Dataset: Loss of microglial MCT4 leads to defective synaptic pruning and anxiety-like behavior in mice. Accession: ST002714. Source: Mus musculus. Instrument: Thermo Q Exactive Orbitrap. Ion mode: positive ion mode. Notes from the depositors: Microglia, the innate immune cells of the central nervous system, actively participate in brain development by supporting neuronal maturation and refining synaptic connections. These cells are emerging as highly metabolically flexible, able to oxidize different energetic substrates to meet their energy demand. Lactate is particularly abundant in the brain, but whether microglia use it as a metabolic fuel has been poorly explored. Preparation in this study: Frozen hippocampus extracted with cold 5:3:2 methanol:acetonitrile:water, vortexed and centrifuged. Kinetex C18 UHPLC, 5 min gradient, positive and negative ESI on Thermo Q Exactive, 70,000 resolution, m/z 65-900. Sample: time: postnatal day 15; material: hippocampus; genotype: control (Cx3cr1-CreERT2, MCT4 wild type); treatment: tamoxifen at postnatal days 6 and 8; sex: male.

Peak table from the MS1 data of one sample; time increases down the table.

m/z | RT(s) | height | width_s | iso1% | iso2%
791.541 | 225 | 1.4e4 | 2 | - | -
740.523 | 225 | 1.3e4 | 2 | 37 | -
788.522 | 225 | 1.3e4 | 2 | 46 | -
795.071 | 225 | 1.1e4 | 2 | 63 | -
783.070 | 225 | 1.1e4 | 2 | - | -
771.577 | 225 | 1.0e4 | 2 | - | -
844.527 | 225 | 9.2e3 | 2 | - | -
137.046 | 225 | 9.2e3 | 2 | - | -
375.215 | 225 | 9.0e3 | 2 | - | -
359.241 | 225 | 8.9e3 | 3 | - | -
796.583 | 225 | 8.6e3 | 2 | - | -
778.574 | 225 | 8.6e3 | 2 | 54 | -
848.558 | 225 | 7.2e3 | 2 | - | -
274.873 | 225 | 7.2e3 | 2 | - | -
755.541 | 225 | 6.4e3 | 2 | - | -
428.374 | 225 | 5.2e3 | 2 | - | -
860.614 | 225 | 4.1e3 | 3 | - | -
782.568 | 226 | 3.7e5 | 3 | 47 | -
806.570 | 226 | 3.0e5 | 3 | - | -
810.601 | 226 | 2.0e5 | 4 | - | -
762.593 | 226 | 1.2e5 | 3 | 18 | -
786.602 | 226 | 1.1e5 | 2 | - | -
828.552 | 226 | 9.7e4 | 2 | 46 | -
850.555 | 226 | 8.6e4 | 2 | 46 | -
756.553 | 226 | 6.8e4 | 2 | 46 | -
454.293 | 226 | 5.9e4 | 2 | - | -
788.616 | 226 | 3.7e4 | 2 | - | -
780.554 | 226 | 3.1e4 | 2 | - | -
758.570 | 226 | 3.0e4 | 2 | - | -
83.057 | 226 | 3.0e4 | 1 | - | -
835.605 | 226 | 2.9e4 | 2 | 58 | 25
809.586 | 226 | 2.7e4 | 2 | - | -
785.590 | 226 | 2.4e4 | 2 | - | -
731.607 | 226 | 2.1e4 | 2 | - | -
896.540 | 226 | 2.1e4 | 1 | - | -
856.583 | 226 | 2.0e4 | 2 | - | -
497.344 | 226 | 2.0e4 | 1 | - | -
736.577 | 226 | 1.9e4 | 2 | - | -
730.539 | 226 | 1.9e4 | 2 | - | -
729.591 | 226 | 1.7e4 | 2 | - | -
86.950 | 226 | 1.6e4 | 2 | - | -
746.606 | 226 | 1.5e4 | 2 | - | -
805.559 | 226 | 1.2e4 | 2 | 66 | -
80.948 | 226 | 2.9e5 | 1 | - | -
82.945 | 226 | 7.8e4 | 1 | - | -
249.915 | 226 | 5.8e4 | 1 | - | -
102.128 | 227 | 6.6e5 | 2 | - | -
136.112 | 227 | 6.3e5 | 2 | - | -
104.107 | 227 | 6.3e5 | 2 | - | -
132.003 | 227 | 6.1e5 | 1 | - | -
131.033 | 227 | 5.4e5 | 4 | - | -
176.144 | 227 | 3.0e5 | 4 | - | -
194.118 | 227 | 3.0e5 | 1 | - | -
230.248 | 227 | 2.3e5 | 3 | - | -
88.076 | 227 | 1.6e5 | 1 | - | -
148.112 | 227 | 1.4e5 | 2 | - | -
74.060 | 227 | 5.6e5 | 2 | - | -
223.015 | 227 | 4.0e5 | 2 | - | -
86.097 | 227 | 3.9e5 | 2 | - | -
339.904 | 227 | 2.8e5 | 2 | - | -
65.019 | 227 | 1.6e5 | 1 | - | -
130.035 | 227 | 6.4e5 | 2 | - | -
112.967 | 227 | 5.5e5 | 3 | - | -
120.026 | 227 | 3.7e5 | 3 | - | -
178.006 | 227 | 2.1e5 | 2 | - | -
190.957 | 228 | 6.7e5 | 2 | - | -
420.764 | 228 | 6.4e5 | 3 | - | -
290.887 | 228 | 6.4e5 | 2 | - | -
405.824 | 228 | 6.2e5 | 1 | - | -
98.961 | 228 | 5.8e5 | 3 | - | -
505.749 | 228 | 5.7e5 | 2 | - | -
185.007 | 228 | 5.6e5 | 3 | - | -
219.033 | 228 | 5.5e5 | 2 | - | -
132.032 | 228 | 5.5e5 | 1 | - | -
407.824 | 228 | 5.4e5 | 1 | - | -
300.920 | 228 | 5.3e5 | 3 | - | -
563.777 | 228 | 5.3e5 | 2 | - | -
163.491 | 228 | 5.3e5 | 3 | - | -
114.558 | 228 | 5.2e5 | 2 | - | -
119.523 | 228 | 5.1e5 | 3 | - | -
230.889 | 228 | 5.0e5 | 2 | - | -
94.546 | 228 | 4.9e5 | 3 | - | -
315.941 | 228 | 4.8e5 | 2 | - | -
472.734 | 228 | 4.7e5 | 3 | - | -
359.819 | 228 | 4.7e5 | 3 | - | -
134.530 | 228 | 4.6e5 | 3 | - | -
200.013 | 228 | 4.3e5 | 3 | - | -
305.899 | 228 | 4.1e5 | 3 | - | -
117.028 | 228 | 3.7e5 | 3 | - | -
143.061 | 228 | 3.7e5 | 3 | - | -
311.946 | 228 | 3.7e5 | 2 | - | -
206.014 | 228 | 3.6e5 | 2 | - | -
433.265 | 228 | 3.5e5 | 3 | 39 | -
415.763 | 228 | 3.4e5 | 4 | - | -
296.648 | 228 | 3.3e5 | 2 | - | -
474.846 | 228 | 3.3e5 | 3 | - | -
73.532 | 228 | 3.3e5 | 3 | - | -
134.032 | 228 | 3.1e5 | 3 | - | -
172.976 | 228 | 3.0e5 | 2 | - | -
145.981 | 228 | 3.0e5 | 3 | - | -
428.269 | 228 | 2.8e5 | 3 | - | -
211.011 | 228 | 2.8e5 | 3 | - | -
298.274 | 228 | 2.8e5 | 2 | - | -
316.936 | 228 | 2.7e5 | 2 | - | -
100.957 | 228 | 2.6e5 | 4 | - | -
184.018 | 228 | 2.4e5 | 4 | - | -
142.959 | 228 | 2.4e5 | 3 | - | -
456.878 | 228 | 2.4e5 | 2 | - | -
334.910 | 228 | 2.3e5 | 2 | - | -
221.012 | 228 | 2.3e5 | 2 | - | -
230.005 | 228 | 2.2e5 | 1 | - | -
412.778 | 228 | 2.0e5 | 3 | - | -
296.965 | 228 | 2.0e5 | 2 | - | -
195.025 | 228 | 1.8e5 | 3 | - | -
130.038 | 228 | 1.8e5 | 3 | - | -
77.999 | 228 | 5.9e5 | 3 | - | -
90.005 | 228 | 5.6e5 | 3 | - | -
123.545 | 228 | 3.3e5 | 3 | - | -
83.517 | 228 | 3.3e5 | 3 | - | -
168.010 | 228 | 2.8e5 | 3 | - | -
406.759 | 228 | 2.6e5 | 3 | - | -
82.019 | 228 | 2.1e5 | 7 | - | -
288.641 | 228 | 3.7e5 | 3 | - | -
443.756 | 228 | 1.9e5 | 4 | - | -
126.006 | 228 | 1.6e5 | 10 | - | -
125.046 | 228 | 1.3e5 | 4 | - | -
72.937 | 228 | 5.8e5 | 2 | - | -
112.518 | 228 | 5.3e5 | 5 | - | -
160.984 | 228 | 3.2e5 | 6 | - | -
104.532 | 228 | 3.1e5 | 2 | - | -
242.022 | 228 | 2.9e5 | 3 | - | -
126.955 | 228 | 2.8e5 | 3 | - | -
503.713 | 228 | 2.7e5 | 3 | - | -
67.996 | 228 | 2.2e5 | 6 | - | -
89.011 | 228 | 2.2e5 | 4 | - | -
168.994 | 228 | 2.1e5 | 3 | - | -
392.258 | 228 | 1.6e5 | 2 | - | -
225.454 | 228 | 1.5e5 | 3 | - | -
545.700 | 228 | 1.5e5 | 2 | - | -
288.160 | 228 | 1.5e5 | 3 | - | -
409.260 | 228 | 1.1e5 | 2 | - | -
185.024 | 229 | 6.1e5 | 3 | - | -
432.764 | 229 | 6.0e5 | 3 | - | -
167.982 | 229 | 5.6e5 | 3 | - | -
299.633 | 229 | 4.5e5 | 2 | - | -
124.956 | 229 | 4.4e5 | 2 | - | -
424.778 | 229 | 4.3e5 | 2 | - | -
113.036 | 229 | 4.0e5 | 3 | - | -
142.987 | 229 | 3.8e5 | 3 | - | -
154.005 | 229 | 3.7e5 | 3 | - | -
127.967 | 229 | 3.7e5 | 3 | - | -
116.015 | 229 | 3.7e5 | 3 | - | -
170.981 | 229 | 3.6e5 | 3 | - | -
84.960 | 229 | 3.4e5 | 4 | - | -
421.265 | 229 | 3.3e5 | 2 | - | -
313.929 | 229 | 3.3e5 | 3 | - | -
234.459 | 229 | 3.2e5 | 3 | - | -
117.960 | 229 | 2.9e5 | 3 | - | -
341.924 | 229 | 2.9e5 | 8 | - | -
157.029 | 229 | 2.8e5 | 3 | - | -
95.973 | 229 | 2.7e5 | 3 | - | -
419.756 | 229 | 2.7e5 | 3 | - | -
167.986 | 229 | 2.4e5 | 2 | - | -
112.956 | 229 | 2.3e5 | 3 | - | -
524.371 | 229 | 2.3e5 | 8 | - | -
481.723 | 229 | 2.3e5 | 2 | - | -
213.011 | 229 | 2.2e5 | 2 | - | -
291.647 | 229 | 2.2e5 | 3 | - | -
336.910 | 229 | 2.0e5 | 2 | - | -
192.976 | 229 | 2.0e5 | 5 | - | -
478.329 | 229 | 2.0e5 | 4 | - | -
734.569 | 229 | 2.0e5 | 6 | - | -
164.991 | 229 | 1.9e5 | 3 | - | -
290.610 | 229 | 1.9e5 | 3 | - | -
170.978 | 229 | 1.8e5 | 3 | - | -
807.574 | 229 | 1.7e5 | 5 | - | -
495.726 | 229 | 1.6e5 | 3 | - | -
171.006 | 229 | 6.3e5 | 3 | - | -
296.147 | 229 | 6.3e5 | 3 | - | -
190.979 | 229 | 4.2e5 | 7 | - | -
211.004 | 229 | 3.4e5 | 3 | - | -
192.022 | 229 | 3.0e5 | 3 | - | -
133.993 | 229 | 2.9e5 | 2 | - | -
197.001 | 229 | 2.8e5 | 3 | - | -
168.999 | 229 | 2.4e5 | 11 | - | -
544.340 | 229 | 2.0e5 | 2 | - | -
496.340 | 229 | 2.0e5 | 5 | - | -
212.032 | 229 | 1.6e5 | 7 | - | -
197.014 | 229 | 1.6e5 | 4 | - | -
194.975 | 229 | 1.6e5 | 2 | - | -
320.884 | 229 | 5.0e5 | 6 | - | -
166.991 | 229 | 4.5e5 | 8 | - | -
69.994 | 229 | 4.1e5 | 2 | - | -
115.016 | 229 | 3.9e5 | 5 | - | -
99.011 | 229 | 3.5e5 | 4 | - | -
94.547 | 229 | 3.2e5 | 3 | - | -
316.891 | 229 | 2.6e5 | 4 | - | -
189.490 | 229 | 2.6e5 | 6 | - | -
423.264 | 229 | 2.3e5 | 3 | - | -
131.553 | 229 | 2.2e5 | 3 | - | -
